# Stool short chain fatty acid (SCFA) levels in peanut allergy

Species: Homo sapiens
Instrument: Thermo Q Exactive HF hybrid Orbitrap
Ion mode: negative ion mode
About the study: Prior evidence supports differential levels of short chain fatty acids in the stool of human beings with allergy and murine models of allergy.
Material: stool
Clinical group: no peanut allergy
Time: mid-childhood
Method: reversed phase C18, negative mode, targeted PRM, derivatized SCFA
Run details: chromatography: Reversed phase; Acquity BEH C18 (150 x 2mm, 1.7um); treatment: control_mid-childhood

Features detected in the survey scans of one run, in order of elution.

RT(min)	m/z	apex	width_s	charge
6.89	197.9220	9.4e3	3	-
6.89	295.0275	2.2e4	5	-
6.89	313.9895	2.2e4	6	-
6.90	389.0236	2.5e4	5	-
6.90	269.1026	1.7e4	10	-
6.90	320.8854	1.2e4	3	-
6.90	350.9230	1.1e4	3	-
6.90	430.9275	8.9e3	25	-
6.90	415.9845	2.6e4	5	-
6.90	153.0515	2.5e4	4	-
6.90	482.1265	2.1e4	4	-
6.90	349.9941	1.8e4	3	-
6.90	379.9212	1.8e4	5	-
6.90	487.9837	1.4e4	3	-
6.90	390.9006	1.3e4	3	-
6.91	277.0961	1.8e4	7	-
6.91	251.0063	1.7e4	3	-
6.91	301.1195	1.3e4	4	-
6.91	168.9189	1.2e4	10	-
6.92	293.0297	2.7e4	5	-
6.92	494.0006	2.4e4	3	-
6.92	182.9762	2.4e4	40	-
6.92	331.0392	2.2e4	5	-
6.92	227.9659	2.1e4	6	-
6.92	349.0784	2.1e4	3	-
6.92	204.9557	1.5e4	25	-
6.92	179.9015	1.5e4	5	-
6.92	424.0180	1.4e4	3	-
6.92	315.0903	1.2e4	7	-
6.92	174.0008	1.1e4	13	-
6.92	197.0807	1.0e4	30	-
6.92	462.1854	9.6e3	3	-
6.92	171.9400	8.4e3	3	-
6.92	317.0240	2.3e4	4	-
6.92	252.0742	2.2e4	4	-
6.92	345.1819	2.1e4	4	-
6.92	169.0908	2.0e4	3	-
6.92	359.0289	1.8e4	3	-
6.92	231.1229	1.8e4	4	-
6.92	447.1537	1.8e4	2	-
6.92	325.9004	1.6e4	6	-
6.92	251.1477	1.5e4	3	-
6.92	188.9321	1.4e4	8	-
6.92	383.0160	1.3e4	2	-
6.92	312.9999	1.2e4	4	-
6.92	306.9961	1.1e4	3	-
6.92	323.9086	2.3e4	211	-
6.92	329.1508	2.0e4	4	-
6.92	309.0408	1.6e4	22	-
6.93	298.8867	2.1e4	83	-
6.93	211.0908	2.1e4	2	-
6.93	317.0611	2.1e4	31	-
6.93	174.9136	1.9e4	4	-
6.93	313.0283	1.5e4	4	-
6.93	362.9018	1.3e4	18	-
6.93	197.1082	1.3e4	3	-
6.93	152.0451	9.7e3	4	-
6.93	304.9999	2.0e4	5	-
6.93	160.9139	1.8e4	5	-
6.93	265.0300	1.7e4	5	-
6.93	193.0495	1.2e4	5	-
6.93	190.8874	1.1e4	7	-
6.94	297.9001	1.5e4	45	-
6.94	156.9145	1.3e4	5	-
6.94	176.8161	1.3e4	3	-
6.95	211.0907	1.7e4	3	-
6.95	438.8731	1.4e4	20	-
6.95	273.9178	1.1e4	67	-
6.95	360.8572	9.9e3	22	-
6.95	244.9847	2.4e4	30	-
6.95	241.8818	2.3e4	53	-
6.95	174.9962	1.9e4	3	-
6.95	218.9694	1.6e4	2	-
6.95	181.0154	1.6e4	8	-
6.95	157.0493	1.4e4	12	-
6.95	180.9290	1.4e4	6	-
6.95	237.9554	1.1e4	4	-
6.95	294.9844	1.1e4	49	-
6.95	197.0808	1.1e4	28	-
6.95	399.9191	9.7e3	16	-
6.95	432.8643	8.3e3	2	-
6.95	306.0490	2.1e4	3	-
6.95	224.8822	1.6e4	9	-
6.95	460.1571	1.3e4	3	-
6.95	272.8983	1.2e4	19	-
6.96	282.9358	1.4e4	66	-
6.96	215.9256	1.2e4	29	-
6.96	245.0459	1.1e4	2	-
6.96	369.9049	1.0e4	11	-
6.96	165.0656	1.0e4	2	-
6.96	311.0953	1.0e4	7	-
6.96	245.1598	8.5e3	49	-
6.96	183.9134	8.3e3	20	-
6.96	420.9819	2.2e4	4	-
6.96	224.9205	1.6e4	65	-
6.96	391.8962	1.4e4	10	-
6.96	427.8575	1.4e4	66	-
6.96	218.3202	1.4e4	1	-
6.96	437.8477	1.0e4	4	-
6.96	237.8968	9.6e3	8	-
6.96	197.8068	8.5e3	3	-
6.96	214.1439	7.7e3	9	-
6.96	225.9147	7.4e3	3	-
6.97	343.8663	2.0e4	38	-
6.97	248.8863	1.3e4	11	-
6.97	342.9657	1.3e4	2	-
6.97	362.8739	1.2e4	8	-
6.97	186.9381	1.1e4	5	-
6.97	192.0655	1.0e4	15	-
6.97	243.0867	9.3e3	9	-
6.97	385.0488	8.8e3	9	-
6.97	430.9275	8.2e3	15	-
6.97	187.0132	7.5e3	5	-
6.98	306.9604	2.4e4	4	-
6.98	249.0738	2.2e4	25	-
6.98	160.9140	1.7e4	4	-
6.98	150.9455	1.4e4	67	-
6.98	332.9369	1.2e4	4	-
6.98	320.8856	1.1e4	37	-
6.98	154.9892	9.8e3	40	-
6.98	400.9086	9.2e3	10	-
6.98	236.1033	8.7e3	46	-
6.98	444.8903	7.7e3	24	-
6.98	171.9399	7.7e3	2	-
6.98	277.0664	7.5e3	7	-
6.98	168.9477	7.4e3	17	-
6.98	249.9042	1.9e4	98	-
6.98	283.0852	1.4e4	67	-
6.98	343.8929	8.0e3	3	-
6.98	187.0601	8.0e3	15	-
6.98	273.1338	6.7e3	6	-
6.98	322.8924	6.4e3	3	-
6.98	264.9278	6.2e3	2	-
6.99	174.9141	1.8e4	3	-
6.99	285.0506	1.3e4	13	-
6.99	334.9340	8.8e3	2	-
6.99	235.8619	6.9e3	5	-
6.99	322.8862	1.4e4	66	-
6.99	185.0420	1.2e4	10	-
6.99	164.0453	7.1e3	3	-
7.00	209.0783	2.0e4	6	-
7.00	256.8944	9.2e3	36	-
7.00	316.8740	9.1e3	47	-
7.00	411.8541	7.0e3	36	-
7.00	393.8930	6.4e3	3	-
7.00	196.9208	6.3e3	5	-
7.00	190.9462	6.1e3	3	-
7.00	283.0640	7.7e3	8	-
7.01	180.9295	1.1e4	1	-
7.01	170.8696	9.5e3	16	-
7.01	254.9050	8.3e3	25	-
7.01	426.8475	6.8e3	3	-
7.01	162.0184	9.1e3	8	-
7.02	212.8859	6.7e3	9	-
7.02	337.8883	6.5e3	3	-
7.02	345.8635	6.4e3	3	-
7.02	163.9401	5.9e3	2	-
7.02	160.9140	1.4e4	3	-
7.02	213.0548	9.2e3	4	-
7.02	209.0115	7.3e3	8	-
7.02	169.8324	6.4e3	2	-
7.02	365.0669	6.3e3	3	-
7.03	278.1140	1.4e4	3	-
7.03	335.1494	8.1e3	9	-
7.03	377.8663	7.8e3	48	-
7.03	366.9299	7.2e3	6	-
7.03	187.9407	5.8e3	2	-
7.03	240.9240	5.7e3	6	-
7.03	390.8737	8.1e3	11	-
7.03	367.9058	6.9e3	1	-
7.03	259.9088	6.0e3	4	-
7.03	295.8811	5.9e3	9	-
7.04	174.9960	1.7e4	15	-
7.04	290.9025	1.4e4	26	-
7.04	171.9398	9.3e3	18	-
7.04	204.9013	8.0e3	37	-
7.04	264.9279	6.3e3	11	-
7.04	385.9382	6.9e3	5	-
7.04	297.0950	6.5e3	15	-
7.04	207.9751	6.2e3	2	-
7.05	335.0992	1.2e4	3	-
7.05	244.9595	6.9e3	17	-
7.05	166.9420	6.6e3	3	-
7.05	251.0893	6.5e3	11	-
7.05	356.9401	6.1e3	4	-
7.05	244.9389	6.0e3	12	-
7.05	247.9230	1.5e4	66	-
7.05	312.8844	7.1e3	43	-
7.05	172.8667	6.4e3	16	-
7.06	168.8350	6.1e3	11	-
7.06	172.8291	6.0e3	3	-
7.06	161.0443	5.8e3	4	-
7.06	219.8617	7.4e3	9	-
7.06	176.8829	6.7e3	9	-
7.07	174.9129	1.6e4	8	-
7.07	250.9640	1.4e4	64	-
7.07	466.1611	1.4e4	3	-
7.07	160.9141	1.3e4	3	-
7.07	189.0758	7.0e3	3	-
7.07	181.9307	6.9e3	14	-
7.07	235.8597	6.1e3	3	-
7.07	216.9276	8.3e3	39	-
7.08	214.9525	5.7e3	4	-
7.08	317.8916	1.4e4	67	-
7.08	324.9419	6.3e3	6	-
7.09	488.8277	5.8e3	3	-
7.09	182.8989	1.4e4	67	-
7.10	362.8741	1.2e4	3	-
7.10	181.0153	1.1e4	19	-
7.10	223.0275	7.3e3	2	-
7.10	245.8924	5.7e3	7	-
7.10	234.1573	6.9e3	11	-
7.10	298.0830	6.9e3	6	-
7.10	215.0664	5.8e3	5	-
7.11	287.0438	1.4e4	3	-
7.11	241.0382	1.0e4	2	-
7.11	267.8863	7.6e3	7	-
7.11	352.9115	6.0e3	7	-
7.11	199.0014	6.0e3	6	-
7.11	351.9004	8.6e3	62	-
7.12	209.8328	2.3e4	63	-
7.12	160.9139	1.4e4	3	-
7.12	244.8968	8.6e3	56	-
7.12	327.9733	8.2e3	27	-
7.12	173.1172	6.4e3	5	-
7.12	243.0490	7.2e3	11	-
7.12	156.0653	6.7e3	5	-
7.12	235.9896	8.1e3	50	-
7.13	199.8987	1.5e4	57	-
7.13	160.8407	1.3e4	65	-
7.13	222.9186	7.9e3	2	-
7.13	318.9515	6.9e3	3	-
7.13	315.0904	6.5e3	3	-
7.13	398.8858	6.2e3	7	-
7.13	356.9401	6.2e3	4	-
7.13	307.8554	6.0e3	4	-
7.13	159.8926	5.8e3	5	-
7.13	285.1338	6.2e3	5	-
7.14	259.0131	6.8e3	7	-
7.14	384.8619	6.7e3	11	-
7.15	291.8831	1.3e4	65	-
7.15	320.9030	1.1e4	63	-
7.15	242.8738	7.8e3	13	-
7.15	238.8892	7.8e3	8	-
7.15	295.8811	6.7e3	31	-
7.15	343.8929	6.3e3	13	-
7.15	274.9597	6.2e3	9	-
7.16	309.8789	1.6e4	66	-
7.16	257.1389	8.0e3	11	-
7.16	315.8631	7.1e3	10	-
7.16	319.8885	7.0e3	15	-
7.16	235.8603	6.9e3	4	-
7.16	385.1321	5.7e3	3	-
7.16	187.8725	1.2e4	38	-
7.16	385.9382	7.7e3	28	-
7.16	197.8069	6.4e3	2	-
7.16	313.8799	5.7e3	2	-
7.17	255.8214	1.4e4	62	-
7.17	160.9140	1.3e4	3	-
7.17	180.9291	8.0e3	8	-
7.17	462.8782	7.0e3	5	-
7.17	265.8503	2.1e4	65	-
7.17	217.1072	6.8e3	19	-
7.18	176.8994	6.3e3	4	-
7.18	272.8892	5.9e3	3	-
7.19	259.9087	5.8e3	8	-
7.19	322.8924	6.1e3	2	-
7.20	243.0867	6.8e3	6	-
7.20	173.0444	6.2e3	6	-
7.20	273.0975	5.7e3	2	-
7.20	339.9078	9.8e3	63	-
7.20	432.8644	7.8e3	24	-
7.20	166.9420	5.8e3	5	-
7.20	209.0938	5.7e3	5	-
7.20	180.0403	2.2e4	4	-
7.20	316.9053	1.6e4	26	-
7.20	387.0941	1.1e4	3	-
7.20	159.8926	7.1e3	5	-
7.21	377.0651	2.2e4	3	-
7.21	404.0841	9.1e3	3	-
7.21	379.0622	6.7e3	3	-
7.21	337.8883	6.6e3	14	-
7.21	240.9240	6.4e3	6	-
7.22	307.8897	9.2e3	63	-
7.22	477.0631	7.0e3	2	-
7.22	200.9970	5.8e3	5	-
7.23	283.0640	6.7e3	29	-
7.23	152.8823	6.5e3	1	-
7.23	164.0453	6.4e3	11	-
7.23	170.8320	8.9e3	61	-
7.23	350.9230	7.3e3	27	-
7.23	234.1573	7.2e3	45	-
7.23	265.9099	6.5e3	4	-
7.23	197.8069	6.2e3	3	-
7.23	198.9216	6.1e3	7	-
7.23	176.8829	6.0e3	5	-
7.24	344.1611	6.1e3	6	-
7.24	165.9294	8.2e3	39	-
7.24	384.8930	7.5e3	5	-
7.24	307.9219	6.1e3	4	-
7.24	356.9401	5.7e3	6	-
7.25	317.0884	9.5e3	2	-
7.25	189.8696	8.1e3	53	-
7.25	318.9515	6.3e3	11	-
7.25	160.9140	1.5e4	4	-
7.25	167.8354	9.7e3	60	-
7.25	169.0494	7.6e3	8	-
7.25	284.8856	7.5e3	58	-
7.25	225.9148	7.2e3	31	-
7.25	322.8922	5.8e3	2	-
7.26	266.9939	7.9e3	34	-
7.26	200.9395	6.1e3	6	-
7.26	245.8923	5.7e3	7	-
7.27	411.1089	7.3e3	22	-
7.27	324.9419	7.1e3	14	-
7.27	390.8737	6.9e3	10	-
7.27	259.9088	6.0e3	5	-
7.27	264.9279	5.9e3	4	-
7.27	166.0133	5.8e3	2	-
7.27	168.9475	5.7e3	2	-
7.28	292.9083	1.3e4	65	-
7.28	169.8324	9.8e3	30	-
7.28	345.1700	6.2e3	8	-
7.28	235.8610	7.5e3	8	-
7.28	307.0325	6.2e3	3	-
7.29	285.1338	6.7e3	2	-
7.29	267.8474	1.3e4	65	-
7.29	238.8892	7.5e3	13	-
7.29	355.1215	5.8e3	2	-
7.29	151.0387	6.6e3	22	-
7.29	244.9389	5.8e3	2	-
7.30	362.8743	1.4e4	32	-
7.30	190.8873	7.1e3	12	-
7.30	249.9181	6.9e3	9	-
7.30	214.1439	1.9e4	10	-
7.32	182.0639	1.7e4	3	-
7.32	297.1338	7.6e3	34	-
7.32	352.9114	7.2e3	18	-
7.32	156.0653	6.9e3	8	-
7.32	197.9221	6.9e3	41	-
7.32	462.8784	6.3e3	6	-
7.32	176.8161	5.9e3	2	-
7.32	179.0451	1.3e4	3	-
7.32	160.9141	1.3e4	7	-
7.32	180.9292	9.9e3	10	-
7.32	331.1384	6.7e3	16	-
7.32	430.9275	6.4e3	15	-
7.32	373.1683	6.3e3	10	-
7.32	433.8358	5.8e3	15	-
7.32	384.8622	5.8e3	2	-
7.33	272.8892	5.8e3	7	-
7.33	234.0513	1.3e4	4	-
7.33	314.9234	8.2e3	35	-
7.33	227.0528	6.1e3	8	-
7.33	259.0130	6.1e3	9	-
7.34	397.1295	1.5e4	10	-
7.34	319.8885	7.8e3	10	-
7.34	200.0093	5.7e3	3	-
7.34	257.8185	1.4e4	59	-
7.34	244.8874	1.0e4	65	-
7.34	247.8895	6.8e3	40	-
7.34	187.0132	6.7e3	12	-
7.34	249.0800	6.6e3	6	-
7.34	240.9240	6.2e3	5	-
7.34	393.8930	6.1e3	2	-
7.34	343.8929	6.1e3	10	-
7.34	215.0664	5.7e3	12	-
7.35	330.1456	2.1e4	12	-
7.35	246.0278	1.7e4	3	-
7.35	426.8475	6.8e3	21	-
7.35	176.8829	6.4e3	5	-
7.35	315.0902	5.9e3	2	-
7.36	261.0408	7.8e3	2	-
7.36	174.9959	1.7e4	32	-
7.36	180.9300	8.2e3	10	-
7.36	174.9151	7.9e3	10	-
7.36	169.0494	7.3e3	41	-
7.36	162.0184	7.2e3	15	-
7.36	274.9597	6.0e3	9	-
7.36	152.8823	6.0e3	3	-
7.36	219.8446	5.9e3	6	-
7.36	288.8580	5.7e3	6	-
7.37	300.0986	7.4e3	24	-
7.37	202.9599	6.5e3	22	-
7.37	369.1370	6.4e3	12	-
7.37	244.9388	6.8e3	4	-
7.37	213.0371	6.7e3	3	-
7.37	160.9342	5.8e3	3	-
7.38	411.8929	7.2e3	53	-
7.38	384.8928	5.9e3	3	-
7.38	264.9279	5.8e3	8	-
7.40	296.1437	1.5e4	3	-
7.41	250.8868	1.4e4	67	-
7.41	321.0771	8.5e3	25	-
7.41	359.1395	6.9e3	2	-
7.41	279.9540	6.4e3	13	-
7.41	217.1072	5.9e3	7	-
7.41	200.9970	6.7e3	13	-
7.42	285.1160	9.4e3	7	-
7.42	189.9200	5.9e3	14	-
